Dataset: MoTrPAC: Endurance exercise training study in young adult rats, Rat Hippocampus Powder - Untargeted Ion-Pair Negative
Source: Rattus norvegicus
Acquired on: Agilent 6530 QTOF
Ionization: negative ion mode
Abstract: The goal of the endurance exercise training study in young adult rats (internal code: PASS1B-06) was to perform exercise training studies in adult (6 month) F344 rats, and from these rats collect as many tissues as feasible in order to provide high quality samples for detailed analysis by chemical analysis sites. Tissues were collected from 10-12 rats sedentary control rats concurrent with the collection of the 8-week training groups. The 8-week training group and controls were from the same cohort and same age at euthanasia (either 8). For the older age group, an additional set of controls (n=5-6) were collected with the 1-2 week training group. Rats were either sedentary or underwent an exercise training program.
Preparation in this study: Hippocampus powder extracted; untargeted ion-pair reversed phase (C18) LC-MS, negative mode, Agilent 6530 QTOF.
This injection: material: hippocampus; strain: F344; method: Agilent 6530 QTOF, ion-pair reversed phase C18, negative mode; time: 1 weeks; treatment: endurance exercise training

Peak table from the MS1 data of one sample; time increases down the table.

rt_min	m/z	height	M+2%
17.18	977.912	1.0e3	-
17.18	835.579	9.4e2	-
17.19	1095.025	3.1e3	-
17.19	1138.515	1.4e3	-
17.19	414.333	1.2e3	-
17.19	838.562	1.2e3	-
17.19	391.284	1.1e3	-
17.19	948.474	1.0e3	-
17.19	876.546	1.0e3	-
17.21	1105.531	2.4e3	-
17.21	1159.001	1.9e3	-
17.21	725.632	1.1e3	-
17.21	813.593	1.1e3	-
17.21	768.566	1.1e3	-
17.21	1115.019	9.5e2	-
17.21	1106.039	9.1e2	-
17.23	906.561	1.1e3	-
17.23	926.583	1.1e3	-
17.24	817.563	2.6e3	-
17.24	1138.017	1.9e3	-
17.24	904.536	1.4e3	-
17.24	836.539	9.0e2	-
17.26	446.331	3.3e3	-
17.26	409.310	3.1e3	-
17.26	143.992	1.5e3	-
17.26	904.526	1.4e3	-
17.26	749.618	9.5e2	-
17.26	750.548	8.8e2	-
17.29	1137.514	1.4e3	-
17.29	913.522	8.9e2	-
17.31	803.628	1.6e3	-
17.31	862.628	1.3e3	-
17.31	878.661	1.0e3	-
17.31	618.299	9.4e2	-
17.33	794.556	2.3e3	-
17.34	472.347	2.4e3	-
17.34	814.560	2.1e3	-
17.36	767.549	3.5e3	-
17.36	747.604	2.0e3	-
17.38	297.153	1.8e3	-
17.38	860.558	1.4e3	-
17.38	899.543	1.0e3	-
17.39	848.563	1.7e3	-
17.39	842.585	1.6e3	-
17.39	897.634	1.3e3	-
17.39	902.555	1.0e3	-
17.39	838.613	8.9e2	-
17.41	817.531	2.3e3	-
17.41	1106.473	1.6e3	-
17.41	778.575	1.4e3	-
17.41	726.628	9.0e2	-
17.43	838.565	1.4e3	-
17.43	516.967	9.1e2	-
17.43	947.571	9.1e2	-
17.46	795.552	1.7e3	-
17.46	840.493	1.2e3	-
17.48	414.329	1.7e3	-
